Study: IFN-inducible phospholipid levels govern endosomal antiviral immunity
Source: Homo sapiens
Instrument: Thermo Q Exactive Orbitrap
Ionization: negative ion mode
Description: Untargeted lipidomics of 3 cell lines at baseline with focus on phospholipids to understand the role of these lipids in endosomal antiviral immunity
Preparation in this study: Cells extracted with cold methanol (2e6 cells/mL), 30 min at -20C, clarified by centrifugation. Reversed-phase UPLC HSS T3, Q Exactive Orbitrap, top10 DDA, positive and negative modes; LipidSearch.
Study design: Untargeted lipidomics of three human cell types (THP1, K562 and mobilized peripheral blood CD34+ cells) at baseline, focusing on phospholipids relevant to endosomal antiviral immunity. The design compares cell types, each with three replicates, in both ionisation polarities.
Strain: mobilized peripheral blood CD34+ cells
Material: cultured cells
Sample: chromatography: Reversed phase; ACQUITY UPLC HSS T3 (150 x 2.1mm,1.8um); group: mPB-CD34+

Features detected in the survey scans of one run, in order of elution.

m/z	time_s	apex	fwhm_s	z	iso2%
242.185	257	4.0e3	22	-	-
262.926	257	4.0e3	4	-	-
1380.997	257	3.8e3	16	-	-
314.970	258	4.6e3	8	-	-
481.267	258	1.3e4	5	1	-
251.134	258	1.2e4	2	-	-
228.161	258	4.3e3	6	-	-
789.551	259	4.9e3	25	-	-
341.181	259	4.0e3	9	-	-
479.303	260	7.9e3	4	-	-
315.255	260	4.6e3	7	-	-
452.956	260	4.5e3	6	-	-
453.953	260	3.8e3	32	-	-
370.952	262	4.8e3	29	-	-
362.166	262	5.1e3	2	-	-
170.118	263	5.0e3	20	-	-
1365.976	263	5.0e3	30	-	-
169.062	263	4.4e3	27	-	-
285.933	264	4.0e3	3	-	-
207.139	265	7.3e3	57	-	-
1465.970	265	3.9e3	4	-	-
296.224	265	1.2e4	59	-	-
534.986	265	6.8e3	3	-	-
506.991	265	6.1e3	2	-	-
341.180	265	4.0e3	4	-	-
374.246	266	7.7e3	3	-	-
196.895	267	4.0e3	40	-	-
200.137	267	3.9e3	14	-	-
667.284	268	1.1e4	3	-	-
296.901	269	4.3e3	5	-	-
255.246	270	5.4e3	16	-	-
398.983	270	4.4e3	22	-	-
299.224	270	3.8e3	10	-	-
283.138	270	1.8e4	32	-	-
237.951	271	4.1e3	48	-	-
468.972	271	6.6e3	2	-	-
512.962	271	5.5e3	2	-	-
150.067	271	2.1e4	20	-	-
186.122	271	4.3e3	18	-	-
283.257	271	3.8e3	7	-	-
284.142	271	3.7e3	11	-	-
191.094	272	4.2e3	29	-	-
1281.001	273	4.0e3	6	-	-
296.261	273	4.5e3	18	-	-
271.086	273	3.7e3	5	-	-
211.920	274	6.2e3	5	-	-
228.169	274	4.1e3	48	-	-
744.558	274	3.9e3	17	-	-
168.066	274	3.8e3	17	-	-
309.281	274	3.7e3	8	-	-
150.067	275	2.1e4	3	-	-
165.092	275	5.3e3	5	-	-
248.141	275	4.1e3	12	-	-
1380.995	275	3.8e3	5	-	-
157.098	275	3.7e3	43	-	-
481.297	276	5.7e3	3	-	-
208.109	276	3.7e3	26	-	-
288.949	277	4.1e3	13	-	-
342.130	277	4.1e3	21	-	-
150.067	278	1.9e4	7	-	-
167.144	278	1.1e4	3	-	-
381.011	279	4.6e3	10	-	-
313.182	281	9.3e3	5	-	-
242.184	281	4.4e3	13	-	-
351.219	281	4.0e3	13	-	-
276.993	281	3.8e3	16	-	-
319.214	282	1.0e4	3	-	-
255.247	282	6.1e3	17	-	-
309.147	282	5.1e3	27	-	-
341.282	282	5.7e3	3	-	-
397.110	282	4.0e3	25	-	-
325.313	284	4.2e3	9	-	-
467.969	284	3.7e3	12	-	-
299.224	285	3.9e3	7	-	-
473.220	285	8.0e3	24	-	-
225.008	285	4.4e3	3	-	-
1465.971	285	3.9e3	6	-	-
150.067	286	2.3e4	10	-	-
267.198	286	9.3e3	64	-	-
365.120	286	4.9e3	2	-	-
232.966	286	4.7e3	39	-	-
399.277	287	8.2e3	7	-	-
236.105	287	5.2e3	18	-	-
161.035	287	3.8e3	3	-	-
313.240	287	9.9e3	12	-	-
325.186	287	4.4e3	5	-	-
331.001	287	3.8e3	4	-	-
255.247	288	5.9e3	9	-	-
1265.983	288	5.2e3	41	-	-
220.914	288	4.6e3	53	-	-
434.950	288	3.7e3	6	-	-
297.169	288	6.2e3	21	-	-
311.224	289	1.1e4	14	-	-
315.255	289	4.9e3	33	-	-
251.166	289	4.5e3	8	-	-
459.204	289	4.4e3	19	-	-
385.108	290	2.9e4	5	-	-
180.859	290	2.6e4	6	-	-
415.140	290	2.5e4	4	-	-
442.109	290	2.4e4	5	1	-
441.111	290	2.2e4	4	-	-
409.122	290	2.2e4	4	-	-
325.104	290	1.9e4	5	-	-
429.155	290	1.9e4	5	-	-
428.093	290	1.7e4	5	-	-
174.861	290	1.7e4	5	-	-
216.880	290	1.7e4	5	-	-
178.859	290	1.6e4	7	-	-
163.952	290	1.5e4	60	-	-
177.860	290	1.5e4	6	-	-
243.197	290	1.3e4	9	-	-
300.153	290	1.2e4	6	-	-
366.101	290	1.2e4	5	-	-
237.917	290	1.1e4	7	-	-
349.131	290	1.1e4	5	-	-
213.113	290	8.7e3	12	-	-
201.859	290	8.6e3	6	-	-
182.861	290	8.6e3	7	-	-
150.889	290	8.4e3	8	-	-
432.130	290	8.0e3	5	-	-
377.163	290	7.8e3	5	-	-
208.849	290	7.1e3	8	-	-
181.087	290	7.0e3	9	-	-
168.836	290	7.0e3	5	-	-
289.088	290	6.7e3	21	-	-
256.201	290	6.2e3	28	-	-
172.098	290	5.9e3	8	-	-
268.237	290	5.7e3	74	-	-
169.061	290	5.6e3	8	-	-
240.909	290	5.4e3	7	-	-
1281.002	290	5.2e3	21	-	-
157.061	290	5.1e3	18	-	-
221.082	290	5.1e3	26	-	-
786.532	290	5.0e3	18	-	-
204.904	290	4.8e3	7	-	-
209.155	290	4.6e3	28	-	-
205.160	290	4.6e3	23	-	-
182.093	290	4.2e3	10	-	-
221.130	290	3.8e3	13	-	-
181.123	290	3.7e3	8	-	-
309.154	291	3.3e4	24	1	-
161.913	291	2.7e4	6	-	-
216.854	291	2.4e4	5	-	-
363.126	291	2.0e4	5	-	-
585.292	291	1.8e4	5	-	-
197.155	291	1.7e4	58	-	-
170.833	291	1.7e4	5	-	-
524.113	291	1.5e4	5	-	-
176.858	291	1.4e4	5	-	-
523.115	291	1.4e4	5	-	-
209.850	291	1.4e4	5	-	-
240.871	291	1.4e4	7	-	-
212.850	291	1.4e4	6	-	-
158.939	291	1.4e4	5	-	-
183.139	291	1.2e4	347	-	-
505.141	291	1.2e4	5	-	-
179.860	291	1.0e4	7	-	-
182.856	291	9.6e3	6	-	-
305.141	291	9.1e3	5	-	-
239.914	291	8.7e3	10	-	-
315.895	291	8.6e3	7	-	-
258.902	291	8.5e3	7	-	-
206.851	291	8.3e3	5	-	-
464.128	291	8.1e3	6	-	-
180.856	291	7.9e3	6	-	-
387.145	291	7.9e3	5	-	-
467.112	291	7.9e3	5	-	-
272.232	291	7.5e3	6	-	-
371.164	291	7.0e3	5	-	-
234.873	291	6.9e3	9	-	-
165.019	291	6.2e3	10	-	-
296.260	291	6.0e3	12	-	-
437.268	291	5.9e3	7	-	-
497.144	291	5.8e3	6	-	-
240.206	291	5.7e3	16	-	-
227.208	291	5.6e3	8	-	-
311.136	291	5.3e3	10	-	-
170.082	291	5.1e3	13	-	-
250.146	291	5.1e3	26	-	-
217.009	291	4.9e3	42	-	-
169.050	291	4.7e3	11	-	-
171.957	291	4.6e3	64	-	-
206.094	291	4.6e3	30	-	-
186.113	291	4.6e3	12	-	-
397.079	291	4.2e3	6	-	-
191.094	291	3.9e3	22	-	-
242.185	291	3.9e3	13	-	-
163.040	291	3.8e3	5	-	-
265.599	292	1.2e4	5	-	-
253.145	293	5.5e3	63	-	-
153.092	293	4.0e3	65	-	-
310.240	294	8.1e3	26	-	-
150.067	295	1.9e4	9	-	-
1165.989	295	4.4e3	7	-	-
174.067	295	4.3e3	9	-	-
195.103	295	4.6e3	44	-	-
193.098	295	3.8e3	15	-	-
307.079	296	7.3e3	32	-	-
371.950	297	4.8e3	39	-	-
351.219	297	4.6e3	5	-	-
437.269	297	4.1e3	4	-	-
164.957	297	4.0e3	44	-	-
316.980	298	5.0e3	28	-	-
209.005	298	4.7e3	40	-	-
202.099	298	4.3e3	8	-	-
186.122	298	4.3e3	46	-	-
373.012	298	4.0e3	28	-	-
168.066	298	3.9e3	32	-	-
297.137	298	7.7e3	28	-	-
381.011	299	3.9e3	17	-	-
175.029	299	3.9e3	6	-	-
358.207	299	7.3e3	2	-	-
152.071	300	4.4e3	36	-	-
236.141	300	4.3e3	13	-	-
152.082	300	3.8e3	4	-	-
297.172	300	7.9e3	16	-	-
257.926	300	4.7e3	8	-	-
382.132	301	2.4e4	18	-	-
277.185	301	1.1e4	27	-	-
355.113	301	5.6e3	17	-	-
179.716	301	5.2e3	26	-	-
342.130	301	4.9e3	9	-	-
524.301	301	4.8e3	32	-	-
351.219	301	3.7e3	10	-	-
297.140	301	6.1e3	14	-	-
370.952	301	5.1e3	9	-	-
242.185	301	4.0e3	11	-	-
176.930	301	3.8e3	18	-	-
569.320	302	7.2e3	6	-	-
555.304	302	4.6e3	3	-	-
355.250	302	4.5e3	30	-	-
365.142	302	1.0e4	24	-	-
211.063	302	4.7e3	75	-	-
509.298	302	3.9e3	3	-	-
265.218	302	3.8e3	19	-	-
249.079	302	3.7e3	17	-	-
321.175	303	1.1e4	8	-	-
194.082	303	1.1e4	5	-	-
379.194	303	4.7e3	15	-	-
238.949	303	4.1e3	14	-	-
399.981	303	4.1e3	22	-	-
210.932	303	4.6e3	22	-	-
1480.990	303	3.9e3	6	-	-
163.040	303	3.8e3	44	-	-
221.155	303	3.7e3	13	-	-
239.872	303	3.7e3	6	-	-
445.202	304	2.8e4	4	1	-
431.185	304	2.2e4	4	1	-
299.160	304	1.8e4	25	-	-
448.176	304	1.2e4	4	-	-
421.157	304	1.1e4	4	-	-
288.949	304	3.9e3	18	-	-
204.904	305	4.1e3	22	-	-
217.110	305	5.2e3	10	-	-
398.983	306	4.2e3	30	-	-
359.293	308	6.9e3	7	-	-
569.320	308	4.2e3	4	-	-
162.939	308	4.1e3	23	-	-
1281.003	309	4.6e3	6	-	-
385.172	310	3.8e3	5	-	-
196.902	311	4.4e3	17	-	-
236.871	311	3.9e3	17	-	-
1380.994	311	3.9e3	10	-	-
1465.970	311	3.7e3	11	-	-
315.183	311	3.7e3	11	-	-
239.872	312	3.7e3	11	-	-
1281.003	312	4.8e3	6	-	-
177.092	313	3.8e3	6	-	-
255.089	313	3.7e3	11	-	-
466.971	314	4.3e3	6	-	-
202.099	314	3.8e3	10	-	-
385.966	315	4.4e3	36	-	-
182.082	315	3.8e3	10	-	-
234.982	315	3.8e3	16	-	-
569.320	315	1.2e4	5	-	-
555.304	315	4.7e3	3	-	-
167.107	315	4.6e3	41	-	-
225.125	315	4.3e3	9	-	-
185.911	315	3.8e3	20	-	-
275.170	316	1.2e4	7	-	-
271.942	316	6.4e3	38	-	-
166.993	316	3.9e3	43	-	-
293.214	317	4.6e3	30	-	-
242.185	317	4.4e3	48	-	-
169.062	317	4.4e3	14	-	-
150.067	317	2.1e4	9	-	-
191.094	317	4.2e3	28	-	-
276.173	317	4.0e3	2	-	-
178.880	317	3.8e3	8	-	-
384.968	318	4.7e3	30	-	-
172.098	318	4.4e3	42	-	-
452.956	318	4.3e3	37	-	-
248.141	318	4.3e3	13	-	-
170.118	318	3.7e3	28	-	-
257.213	319	6.8e3	80	-	-
280.237	319	3.7e3	7	-	-
667.284	319	1.5e4	4	-	-
250.146	319	4.6e3	22	-	-
181.947	320	5.3e3	62	-	-
206.094	320	3.9e3	17	-	-
233.868	320	3.8e3	14	-	-
272.862	321	4.8e3	28	-	-
213.016	321	4.7e3	19	-	-
184.098	321	4.4e3	72	-	-
325.166	321	4.1e3	4	-	-
298.240	322	8.9e3	3	-	-
391.179	322	6.0e3	4	-	-
181.087	322	4.6e3	47	-	-
255.089	322	4.5e3	22	-	-
394.153	322	1.9e4	3	-	-
501.137	322	1.0e4	10	1	-
339.328	322	5.1e3	31	-	-
315.182	323	4.7e3	20	-	-
367.359	323	3.7e3	5	-	-
150.067	324	2.2e4	3	-	-
416.024	324	5.6e3	28	-	-
192.114	324	5.3e3	18	-	-
239.060	324	4.3e3	13	-	-
342.130	324	4.1e3	22	-	-
251.166	324	4.0e3	6	-	-
255.247	325	6.0e3	9	-	-
210.932	325	4.9e3	48	-	-
284.196	325	4.9e3	6	-	-
161.035	325	3.7e3	11	-	-
317.978	325	5.3e3	33	-	-
150.067	326	2.2e4	13	-	-
246.982	326	7.1e3	35	-	-
225.125	326	4.6e3	34	-	-
190.859	326	4.0e3	8	-	-
385.173	326	4.0e3	12	-	-
212.129	326	3.9e3	11	-	-
255.161	326	5.3e3	28	-	-
370.952	326	4.2e3	7	-	-
1165.989	326	3.8e3	10	-	-
509.150	326	3.7e3	5	-	-
206.851	327	4.6e3	16	-	-
1465.972	327	4.6e3	22	-	-
391.022	328	5.8e3	29	-	-
182.856	328	4.7e3	31	-	-
412.122	329	6.0e3	16	-	-
209.130	329	5.0e3	54	-	-
311.112	329	4.1e3	13	-	-
197.020	329	3.9e3	17	-	-
281.213	330	7.0e3	24	-	-
243.900	330	4.8e3	22	-	-
200.137	330	4.0e3	22	-	-
311.189	330	2.7e4	17	1	-
455.144	330	5.2e3	18	-	-
387.028	330	4.4e3	48	-	-
395.131	330	4.3e3	20	-	-
311.231	330	3.9e3	4	-	-
297.208	330	3.8e3	13	-	-
223.171	330	3.7e3	10	-	-
314.169	331	3.1e4	20	-	-
183.012	331	2.1e4	17	-	-
397.151	331	1.7e4	20	-	-
311.194	331	9.8e3	17	-	-
258.902	331	4.8e3	20	-	-
398.143	331	4.3e3	7	-	-
150.889	331	4.1e3	9	-	-
431.129	331	8.3e3	16	-	-
469.159	331	7.3e3	18	-	-
395.153	331	6.4e3	17	-	-
478.151	331	5.7e3	16	-	-
186.122	331	4.3e3	18	-	-
423.184	331	3.7e3	5	-	-
619.292	332	2.5e4	3	-	-
207.114	332	5.2e3	6	-	-
255.223	332	5.2e3	56	-	-
203.094	332	4.3e3	3	-	-
537.147	332	4.3e3	7	-	-
301.240	332	3.9e3	33	-	-
393.209	333	1.6e4	18	-	-
475.177	333	1.1e4	18	-	-
237.872	333	6.8e3	31	-	-
228.169	333	5.1e3	59	-	-
551.163	333	4.7e3	14	-	-
645.329	333	1.4e4	12	1	-
270.217	333	1.2e4	117	-	-
451.088	333	1.1e4	17	1	-
380.161	333	1.0e4	15	-	-
321.211	333	8.1e3	5	-	-
461.161	333	7.6e3	13	-	-
409.147	333	7.5e3	17	-	-
371.125	333	7.0e3	18	-	-
481.126	333	6.4e3	14	-	-
623.347	333	4.8e3	15	-	-
265.182	333	4.7e3	11	-	-
384.968	333	4.3e3	19	-	-
162.035	334	2.4e4	18	-	-
311.740	334	6.7e3	5	-	-
154.098	334	3.8e3	7	-	-
194.082	334	1.8e4	5	-	-
190.859	334	6.3e3	7	-	-
570.134	334	5.3e3	21	-	-
166.098	334	5.2e3	99	-	-
222.125	334	5.1e3	38	-	-
160.912	334	4.7e3	18	-	-
165.103	334	4.3e3	66	-	-
248.141	334	3.9e3	27	-	-
